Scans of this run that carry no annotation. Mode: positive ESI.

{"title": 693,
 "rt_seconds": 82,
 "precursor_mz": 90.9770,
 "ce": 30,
 "mass": [55.0552,60.0452,72.0818,73.0657],
 "int": [20,8,100,23]}

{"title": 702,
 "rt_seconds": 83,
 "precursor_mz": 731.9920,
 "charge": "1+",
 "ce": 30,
 "mass": [164.9309,244.8958,266.8765,308.8900,338.8975,358.9280,368.0093,380.9072,447.9783,449.9360,469.9610,470.9582,479.0462,492.9369,519.9934,541.9799,562.0123,580.9951,631.0293,653.0115,674.0318,696.0164],
 "int": [14,8,48,17,25,19,39,22,12,21,19,26,10,100,10,17,14,7,37,10,14,33]}

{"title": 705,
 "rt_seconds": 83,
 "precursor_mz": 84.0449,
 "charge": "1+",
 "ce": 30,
 "mass": [55.0552,56.0503,57.0345,84.0454],
 "int": [1,21,1,100]}

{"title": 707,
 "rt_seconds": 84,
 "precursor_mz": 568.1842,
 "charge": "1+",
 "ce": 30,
 "mass": [136.0624,180.9037,318.8570,347.0977,406.1320,467.1352,550.1740,568.1811],
 "int": [1,1,1,1,1,1,3,100]}

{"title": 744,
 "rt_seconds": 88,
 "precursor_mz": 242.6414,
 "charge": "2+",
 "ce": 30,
 "mass": [58.0658,67.0552,84.0813,88.0402,116.0343,134.0454,153.6127,154.1140,176.1227,185.1284,185.6312,197.6436,233.6374,234.1284,240.1698,242.6422,306.2160,307.2193,334.2145,351.2386,369.2468,370.2517],
 "int": [6,6,22,92,16,55,52,10,13,81,13,23,17,22,41,100,37,7,26,36,45,7]}

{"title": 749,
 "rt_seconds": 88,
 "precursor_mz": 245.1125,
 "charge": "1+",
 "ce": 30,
 "mass": [70.0662,84.0819,112.0510,113.0545,129.1386,142.9486,171.1493,186.9116,226.9690,228.1244,245.1129],
 "int": [79,3,100,10,3,7,2,5,2,3,21]}

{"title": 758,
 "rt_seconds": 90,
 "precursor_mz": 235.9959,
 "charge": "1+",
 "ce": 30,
 "mass": [58.0659,62.9828,69.8847,74.0065,78.9597,84.0447,88.0763,116.9633,126.0227,136.0368,140.1441,146.0185,148.9644,158.0191,158.9637,178.9925,179.1062,192.0058,200.9738,235.9956],
 "int": [2,11,6,8,25,3,3,2,3,7,2,17,41,100,5,3,4,33,6,12]}

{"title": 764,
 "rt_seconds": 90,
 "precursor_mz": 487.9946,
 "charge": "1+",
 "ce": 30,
 "mass": [124.9373,142.9485,152.0379,174.0400,179.0499,204.9028,220.9583,222.9151,233.0602,238.9707,256.9807,275.9867,308.0894,318.9330,336.9489,390.9898],
 "int": [5,6,7,5,4,4,2,100,3,3,3,3,2,9,12,2]}

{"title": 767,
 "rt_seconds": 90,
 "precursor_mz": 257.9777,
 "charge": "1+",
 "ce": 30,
 "mass": [80.9484,82.9458,86.0970,104.1079,124.9997,132.0046,132.9876,140.1441,142.9487,158.0192,158.9636,164.9300,184.0724,186.0109,200.9739,211.9917,257.9765],
 "int": [8,5,4,100,6,4,3,2,3,92,5,13,5,8,17,13,35]}

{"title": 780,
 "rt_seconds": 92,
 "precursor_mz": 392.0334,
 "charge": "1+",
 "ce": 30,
 "mass": [124.9376,142.9485,217.0818,256.9810,290.0853,374.0232,392.0333],
 "int": [100,7,2,6,19,27,21]}

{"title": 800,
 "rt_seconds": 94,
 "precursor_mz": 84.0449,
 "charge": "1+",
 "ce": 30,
 "mass": [55.0551,56.0506,57.0344,84.0454],
 "int": [1,19,1,100]}

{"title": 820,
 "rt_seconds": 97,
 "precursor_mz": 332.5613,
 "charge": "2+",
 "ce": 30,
 "mass": [97.0290,123.0558,124.0589,136.0624,137.0670,232.0845,348.0717,428.0369],
 "int": [14,100,5,75,3,5,10,6]}

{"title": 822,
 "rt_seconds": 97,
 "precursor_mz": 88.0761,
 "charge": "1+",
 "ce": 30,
 "mass": [56.0503,58.0659,59.0502,60.0451,68.0504,69.0707,70.0662,71.0136,72.0452,72.9988,88.0763],
 "int": [1,1,1,1,1,1,25,1,1,4,100]}

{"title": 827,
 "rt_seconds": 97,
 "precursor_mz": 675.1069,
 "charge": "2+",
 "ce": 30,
 "mass": [97.0290,136.0624,200.9330,216.9874,232.0838,250.0934,251.0979,296.9526,314.9619,348.0691,368.0258,392.9787,428.0411,429.0435,444.0935,450.0190,451.0258,524.0577,525.0630,542.0673,546.0392,564.0556],
 "int": [11,100,30,8,29,39,3,49,26,16,4,3,95,9,6,93,9,16,3,5,5,9]}

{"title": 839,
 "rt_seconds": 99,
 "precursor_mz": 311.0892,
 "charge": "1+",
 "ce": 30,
 "mass": [60.9915,76.0223,77.0252,78.0185,84.0453,118.0129,130.0496,131.0541,144.0277,146.0071,162.0222,163.0247,164.0173,165.0203,172.0232,179.0476,180.0522,181.0446,182.0480,217.0423,235.0527,247.0535],
 "int": [5,40,5,100,24,11,29,5,7,17,16,8,81,9,6,9,5,49,7,5,19,6]}

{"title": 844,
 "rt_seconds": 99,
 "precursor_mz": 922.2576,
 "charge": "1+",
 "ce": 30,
 "mass": [76.0223,130.0494,162.0218,179.0493,180.0516,233.0595,245.0588,291.0626,308.0895,309.0922],
 "int": [8,2,14,78,3,19,2,2,100,7]}

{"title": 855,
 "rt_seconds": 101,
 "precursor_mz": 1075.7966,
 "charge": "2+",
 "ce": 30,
 "mass": [162.0218,179.0493,233.0594,308.0894,309.0922],
 "int": [10,35,10,100,9]}

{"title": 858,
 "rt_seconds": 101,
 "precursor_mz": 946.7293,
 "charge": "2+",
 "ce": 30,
 "mass": [136.0613,144.0114,162.0225,179.0498,232.0841,233.0596,245.0582,308.0891,309.0970,330.0746,331.0774,332.0674,348.0694,350.0611,428.0403,429.0426,444.0934,524.0559,525.0598,542.0763,543.0720,664.1201],
 "int": [41,7,33,81,27,23,6,100,12,55,18,21,6,6,97,13,5,72,10,37,9,13]}

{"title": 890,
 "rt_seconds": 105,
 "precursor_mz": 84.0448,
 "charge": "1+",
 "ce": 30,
 "mass": [55.0552,56.0503,57.0345,84.0454],
 "int": [1,19,1,100]}

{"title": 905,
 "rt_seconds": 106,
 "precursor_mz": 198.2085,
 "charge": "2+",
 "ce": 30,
 "mass": [58.0660,59.0696,74.0971,83.0862,84.0813,85.0288,100.0760,127.0392,140.1440,141.1468,143.1547,145.0491,152.0714,161.6641,163.0595,180.9342,181.0497,198.2086,256.2752,257.2786,282.2890,283.2951],
 "int": [99,3,13,3,5,4,3,2,100,10,7,6,4,5,2,4,3,21,81,13,13,2]}

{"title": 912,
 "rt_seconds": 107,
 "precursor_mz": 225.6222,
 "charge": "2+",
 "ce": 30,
 "mass": [56.0504,61.0116,72.0817,74.0608,84.0818,101.1085,102.0562,104.0532,129.1017,130.0868,145.0977,147.1137,151.0979,157.0142,160.0795,173.0941,175.0238,200.1388,218.1497,231.0813,302.1203,319.1981],
 "int": [66,19,19,20,56,8,7,100,51,39,25,72,8,15,11,7,17,8,34,8,7,27]}

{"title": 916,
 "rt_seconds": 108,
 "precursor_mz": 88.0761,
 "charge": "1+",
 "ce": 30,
 "mass": [56.0502,68.0504,69.0707,70.0662,72.0452,72.9987,88.0763],
 "int": [1,1,1,27,1,2,100]}

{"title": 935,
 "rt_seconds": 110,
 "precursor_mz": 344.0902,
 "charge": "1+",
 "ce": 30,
 "mass": [50.9871,72.9249,197.0387,197.2383,210.9448,225.0676,241.0654,264.2591,269.0577,284.9075,294.3206,326.0794,327.0812,344.0943],
 "int": [1,1,1,1,1,2,1,1,9,1,1,20,1,100]}

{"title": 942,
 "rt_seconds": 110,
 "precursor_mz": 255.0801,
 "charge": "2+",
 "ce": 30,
 "mass": [57.0709,62.0609,69.0707,76.0225,83.0862,84.0455,95.0863,97.0292,98.9855,110.0610,121.1023,123.1166,130.0509,140.1441,142.0500,156.0648,161.0965,162.0218,174.0767,179.0486,200.5638,237.2317],
 "int": [15,10,8,17,8,46,11,20,9,10,11,9,11,27,10,41,100,16,27,31,16,22]}

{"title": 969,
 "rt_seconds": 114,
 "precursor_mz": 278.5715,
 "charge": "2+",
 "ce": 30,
 "mass": [57.0709,71.3273,76.0401,84.0454,102.0552,122.0265,130.0494,142.0500,149.0230,177.0328,181.0982,195.5442,223.0762,231.0438,235.0224,247.0571,249.0542,251.0710,257.0750,261.1856,298.0533,364.0658],
 "int": [7,6,13,100,7,11,93,7,39,34,6,6,18,22,8,9,6,20,7,12,27,6]}

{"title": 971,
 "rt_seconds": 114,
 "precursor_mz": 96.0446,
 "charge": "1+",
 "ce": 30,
 "mass": [55.0552,60.9200,67.0552,68.0504,69.0342,70.8940,96.0451],
 "int": [7,4,15,14,6,12,100]}

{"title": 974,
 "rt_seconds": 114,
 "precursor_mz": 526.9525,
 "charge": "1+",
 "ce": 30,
 "mass": [97.0292,136.0623,161.8401,250.0526,319.3821,364.9570,366.9156,367.9242,384.9239,385.9359,395.9196],
 "int": [3,100,3,3,3,3,4,6,12,4,6]}

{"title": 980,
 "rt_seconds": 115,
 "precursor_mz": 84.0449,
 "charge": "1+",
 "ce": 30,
 "mass": [53.0032,55.0551,56.0503,57.0345,84.0454],
 "int": [1,1,25,1,100]}

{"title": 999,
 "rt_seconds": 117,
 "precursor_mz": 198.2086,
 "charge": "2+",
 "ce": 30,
 "mass": [58.0660,59.0696,69.0707,74.0970,84.0813,85.0288,95.0863,100.0760,127.0392,140.1440,141.1469,143.1550,145.0497,161.6644,198.2086,256.2753,257.2785,282.2894,283.2951],
 "int": [100,3,3,14,3,4,4,5,3,99,9,6,5,4,19,77,12,16,2]}

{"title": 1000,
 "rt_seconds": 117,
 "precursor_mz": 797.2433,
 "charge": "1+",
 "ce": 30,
 "mass": [69.9146,152.0321,281.0737],
 "int": [2,100,16]}

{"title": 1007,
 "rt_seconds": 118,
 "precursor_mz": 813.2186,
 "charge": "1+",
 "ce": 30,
 "mass": [136.0625,168.0057,194.1050,201.8414,210.0960,366.9289,631.9936,653.3609,756.6635],
 "int": [5,100,3,3,3,4,4,3,4]}

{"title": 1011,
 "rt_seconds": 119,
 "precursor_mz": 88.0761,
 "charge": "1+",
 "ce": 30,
 "mass": [56.0506,58.0659,60.0451,68.0504,69.0707,70.0662,72.0452,72.9989,88.0763],
 "int": [1,1,1,1,1,26,1,2,100]}

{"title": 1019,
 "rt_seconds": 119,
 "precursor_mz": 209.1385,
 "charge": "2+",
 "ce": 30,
 "mass": [60.0452,69.0707,71.3817,80.9483,84.0813,86.0970,87.1006,105.9349,129.0190,130.0875,147.0281,148.0428,149.9611,157.0124,162.0590,174.0135,175.0238,189.1619,190.9882,245.1129,304.1878,305.1904],
 "int": [9,8,4,7,6,100,4,2,6,5,6,3,5,4,3,3,4,8,2,4,85,13]}

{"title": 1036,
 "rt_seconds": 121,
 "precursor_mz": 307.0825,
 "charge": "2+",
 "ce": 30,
 "mass": [76.0400,84.0454,102.0552,130.0495,131.0454,140.0167,142.0499,162.0217,177.0328,179.0493,199.0716,209.0054,211.0202,231.0446,232.0474,233.0598,235.0191,243.0442,257.0753,265.0316,291.0633,355.0726],
 "int": [24,95,4,100,6,7,5,19,31,33,7,8,8,37,4,9,19,13,12,3,4,16]}

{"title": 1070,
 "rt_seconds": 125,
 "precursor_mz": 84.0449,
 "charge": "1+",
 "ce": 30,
 "mass": [55.0552,56.0503,69.8714,84.0454],
 "int": [1,19,1,100]}

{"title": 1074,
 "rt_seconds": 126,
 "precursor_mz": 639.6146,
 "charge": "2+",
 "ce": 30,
 "mass": [130.0509,177.0327,179.0493,199.0716,209.0056,211.0204,231.0443,235.0223,265.0308,273.9713,283.0285,288.0670,289.0199,299.0018,317.0131,355.0710,356.0762,361.0017,362.0123,409.0829,484.1208,538.1248],
 "int": [13,27,8,9,11,16,71,16,8,11,9,14,16,9,24,100,11,24,11,28,21,11]}

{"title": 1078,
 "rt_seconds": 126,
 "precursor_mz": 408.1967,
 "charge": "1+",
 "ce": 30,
 "mass": [86.0970,87.1006,199.0715,219.1344,220.1382,231.0440,381.8275],
 "int": [100,3,4,28,3,34,4]}

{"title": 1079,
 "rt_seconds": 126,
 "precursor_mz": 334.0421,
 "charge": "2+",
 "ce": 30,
 "mass": [70.2613,76.0401,84.0454,130.0508,142.0323,145.0603,162.0218,170.0271,179.0493,181.0612,211.0727,231.0441,245.0580,258.9827,270.9852,288.0659,290.9543,298.9774,318.9494,359.9947,362.0154,378.0063],
 "int": [19,38,95,100,47,19,16,26,13,14,16,54,19,21,23,21,12,14,11,43,18,14]}

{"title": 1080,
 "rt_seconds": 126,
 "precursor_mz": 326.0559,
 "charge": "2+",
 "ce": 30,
 "mass": [76.0401,84.0447,98.9846,130.0494,174.9930,181.0614,211.0698,233.0253,239.0263,257.0788,261.5342,266.0321,272.0291,275.0367,294.5414,312.0508,344.0221,346.0397,351.0010,362.0320,378.0140,396.0168],
 "int": [14,37,100,48,27,26,11,19,24,48,15,13,18,7,18,13,45,13,8,16,32,9]}

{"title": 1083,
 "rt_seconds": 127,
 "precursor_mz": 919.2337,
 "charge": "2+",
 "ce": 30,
 "mass": [130.0495,171.7049,177.0328,199.0716,209.0056,211.0203,231.0446,235.0223,268.7316,288.0669,349.5089,355.0770,356.0761,409.0796,416.1013,466.1116,484.1203,485.1234,538.1248,595.1552,613.1642,614.1616],
 "int": [5,4,14,6,6,7,31,11,4,5,4,100,8,21,4,8,36,4,16,7,25,5]}

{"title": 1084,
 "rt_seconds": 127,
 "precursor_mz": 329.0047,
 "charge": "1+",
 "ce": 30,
 "mass": [70.0913,98.9845,174.9929,176.9904,187.0037,201.0307,313.0466],
 "int": [4,100,8,4,3,3,3]}

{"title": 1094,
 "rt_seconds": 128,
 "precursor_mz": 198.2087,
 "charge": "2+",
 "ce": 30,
 "mass": [58.0659,59.0696,69.0707,71.1340,72.0452,74.0971,81.0707,83.0862,84.0820,85.0296,95.0863,100.0758,140.1439,141.1471,143.1547,145.0497,198.2086,256.2752,257.2795,282.2892,283.2951],
 "int": [95,3,3,3,2,19,4,4,3,3,3,8,100,9,8,4,22,69,13,15,3]}

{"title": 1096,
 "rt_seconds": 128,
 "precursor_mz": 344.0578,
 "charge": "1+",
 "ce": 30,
 "mass": [113.0352,124.0378,131.0967,152.0322,169.0099,170.0420,185.9603,197.0047,215.0157,216.0180,219.9742,225.9670,226.9755,238.9743,239.9828,255.9800,256.9851,262.1088,280.1158,284.0383,298.0528,344.0580],
 "int": [2,7,2,59,4,100,3,7,94,3,2,5,3,15,2,3,3,3,4,5,2,74]}

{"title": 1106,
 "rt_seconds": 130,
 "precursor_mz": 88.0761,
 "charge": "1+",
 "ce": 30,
 "mass": [56.0506,68.0504,69.0707,70.0662,72.0452,72.9987,88.0763],
 "int": [1,1,1,25,1,2,100]}

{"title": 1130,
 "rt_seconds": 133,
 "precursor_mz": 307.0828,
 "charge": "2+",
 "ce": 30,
 "mass": [69.4984,76.0401,84.0447,102.0552,130.0495,131.0451,140.0165,142.0500,162.0217,177.0326,179.0492,199.0718,209.0058,211.0204,231.0444,232.0471,233.0598,235.0220,243.0436,257.0786,265.0308,355.0714],
 "int": [7,28,100,4,100,6,7,4,14,35,28,7,10,10,44,4,9,20,11,12,4,16]}

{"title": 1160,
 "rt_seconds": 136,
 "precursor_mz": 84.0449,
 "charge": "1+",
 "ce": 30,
 "mass": [55.0551,56.0503,57.0345,84.0454],
 "int": [1,19,1,100]}

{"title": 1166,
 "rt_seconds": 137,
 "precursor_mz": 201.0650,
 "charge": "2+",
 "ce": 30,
 "mass": [56.0503,74.0246,102.0553,136.0624,137.0672,164.0573,192.5522,300.0784,310.0951],
 "int": [32,28,9,100,4,3,13,10,3]}

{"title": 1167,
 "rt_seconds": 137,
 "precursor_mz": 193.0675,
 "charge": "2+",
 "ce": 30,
 "mass": [56.0503,61.0116,69.7296,76.0226,88.0222,89.9407,107.9506,115.0211,130.0323,133.0197,134.0281,136.0624,137.0669,146.0272,161.0264,164.0575,170.0651,170.5670,171.0636,236.0782,284.0794,285.0847],
 "int": [44,3,4,5,19,4,2,3,2,3,3,100,5,8,3,3,78,13,2,5,19,3]}

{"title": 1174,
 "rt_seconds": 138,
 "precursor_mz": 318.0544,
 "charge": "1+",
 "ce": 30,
 "mass": [57.0709,68.8859,70.0657,107.0491,112.0376,172.9538,215.0456,217.1183,229.9924,247.0165,272.9805,290.9966,301.0273,318.0545],
 "int": [3,2,2,5,7,3,3,3,10,59,5,3,28,100]}

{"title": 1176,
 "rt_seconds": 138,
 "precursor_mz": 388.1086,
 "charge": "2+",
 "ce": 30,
 "mass": [69.0342,74.0063,76.0399,84.0453,97.0291,127.0391,130.0507,134.0277,135.0311,136.0623,137.0674,177.0326,208.0602,231.0444,235.0223,243.0443,245.0583,252.0711,355.0726,386.0997,421.0886,434.1193],
 "int": [11,19,21,38,7,16,77,25,11,100,12,34,10,24,7,22,7,7,21,13,7,7]}

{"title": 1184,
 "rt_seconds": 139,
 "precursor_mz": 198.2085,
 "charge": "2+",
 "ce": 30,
 "mass": [58.0659,59.0696,69.9274,74.0971,81.0707,84.0813,100.0760,111.1177,138.0668,140.1439,141.1476,143.1548,145.0497,152.0714,153.0652,161.6645,180.0763,181.0497,198.2086,256.2753,257.2772,282.2894],
 "int": [84,3,8,25,3,4,7,3,4,100,8,5,4,12,4,3,4,6,24,75,11,15]}

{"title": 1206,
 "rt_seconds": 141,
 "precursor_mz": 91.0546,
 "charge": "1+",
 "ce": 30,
 "mass": [55.9354,60.0456,65.0395,70.0662,72.0817,72.9378,73.0852,91.0550],
 "int": [6,7,13,10,100,25,7,73]}

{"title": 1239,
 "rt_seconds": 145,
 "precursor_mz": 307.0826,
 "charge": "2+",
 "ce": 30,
 "mass": [68.6491,71.3445,76.0401,84.0454,112.5795,130.0493,162.0219,177.0328,179.0490,181.4200,211.0204,231.0446,233.0596,235.0224,243.0442,257.0750,267.0557,291.0626,318.4799,355.0715],
 "int": [6,13,29,84,7,100,51,26,71,8,9,28,19,12,12,13,8,9,7,17]}

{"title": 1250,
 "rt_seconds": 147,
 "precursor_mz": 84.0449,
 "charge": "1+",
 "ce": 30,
 "mass": [55.0551,56.0503,57.0345,84.0454],
 "int": [1,18,1,100]}

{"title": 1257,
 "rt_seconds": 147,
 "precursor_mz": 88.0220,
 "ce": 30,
 "mass": [58.0659,68.0504,69.0706,70.0662,72.9988],
 "int": [2,3,5,100,7]}

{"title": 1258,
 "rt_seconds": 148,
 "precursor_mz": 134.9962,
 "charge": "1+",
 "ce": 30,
 "mass": [55.9354,84.9605,91.0552,95.0502,107.0503],
 "int": [15,44,42,36,100]}

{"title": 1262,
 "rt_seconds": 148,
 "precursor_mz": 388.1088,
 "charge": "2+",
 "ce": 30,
 "mass": [70.2066,74.0070,76.0401,78.3109,80.5101,84.0454,88.4759,112.4651,129.0552,130.0498,177.0328,183.4792,191.9228,231.0446,299.2767,355.0715,386.1013,421.0886,434.1279,495.8269,564.9707],
 "int": [54,29,27,16,15,44,15,16,24,100,31,18,19,19,21,37,19,21,32,18,21]}

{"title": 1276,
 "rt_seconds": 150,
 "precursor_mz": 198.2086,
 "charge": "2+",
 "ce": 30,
 "mass": [57.0709,58.0660,71.7272,74.0971,83.0862,84.0813,85.0653,95.0863,100.0759,107.0859,111.1177,121.1011,140.1441,141.1470,143.1548,145.0497,161.6645,198.2086,256.2755,257.2781,282.2896,283.2906],
 "int": [3,100,4,24,4,3,3,3,10,3,3,3,97,9,4,4,6,21,77,11,15,3]}

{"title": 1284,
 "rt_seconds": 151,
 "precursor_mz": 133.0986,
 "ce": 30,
 "mass": [69.0707,86.0970,87.1003,113.9422],
 "int": [12,100,21,4]}

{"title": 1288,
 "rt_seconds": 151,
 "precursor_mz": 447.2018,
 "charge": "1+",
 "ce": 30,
 "mass": [57.0709,86.0969,132.1018,144.9702,157.0198,158.0268,173.0142,176.0362,191.0232,196.0665,201.0685,215.0842,226.1118,227.1150,244.0644,258.1023,271.1122,289.1230,299.1053,316.1212,317.1152,334.1275],
 "int": [5,21,8,7,5,13,5,6,6,5,12,18,96,8,6,27,10,14,15,13,100,5]}

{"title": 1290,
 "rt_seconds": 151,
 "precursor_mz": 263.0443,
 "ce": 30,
 "mass": [86.0970,132.1018,158.0267,173.9483],
 "int": [100,97,4,6]}

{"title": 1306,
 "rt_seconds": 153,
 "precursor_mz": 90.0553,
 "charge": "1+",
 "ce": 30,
 "mass": [57.0345,60.0452,70.0662,71.0692,72.0817,72.9379,74.9950],
 "int": [3,6,5,13,100,9,4]}

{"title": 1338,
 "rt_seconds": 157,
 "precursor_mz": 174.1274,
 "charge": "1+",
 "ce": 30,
 "mass": [72.9380,86.0069,88.0222,90.9481,95.0168,97.9696,113.9641,116.9669,129.1024,130.0326,130.9814,131.9738,132.0817,141.9583,159.0130,160.0139,161.0114,174.1268],
 "int": [10,2,100,4,2,2,16,2,8,86,4,3,2,7,21,6,3,54]}

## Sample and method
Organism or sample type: Homo sapiens
Mass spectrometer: Agilent 6545 QTOF
Genotype: KDM2B knockdown (shKDM2B)
Extract: 80% methanol
Material: breast cancer cells
Strain: MDA-MB-231
Sample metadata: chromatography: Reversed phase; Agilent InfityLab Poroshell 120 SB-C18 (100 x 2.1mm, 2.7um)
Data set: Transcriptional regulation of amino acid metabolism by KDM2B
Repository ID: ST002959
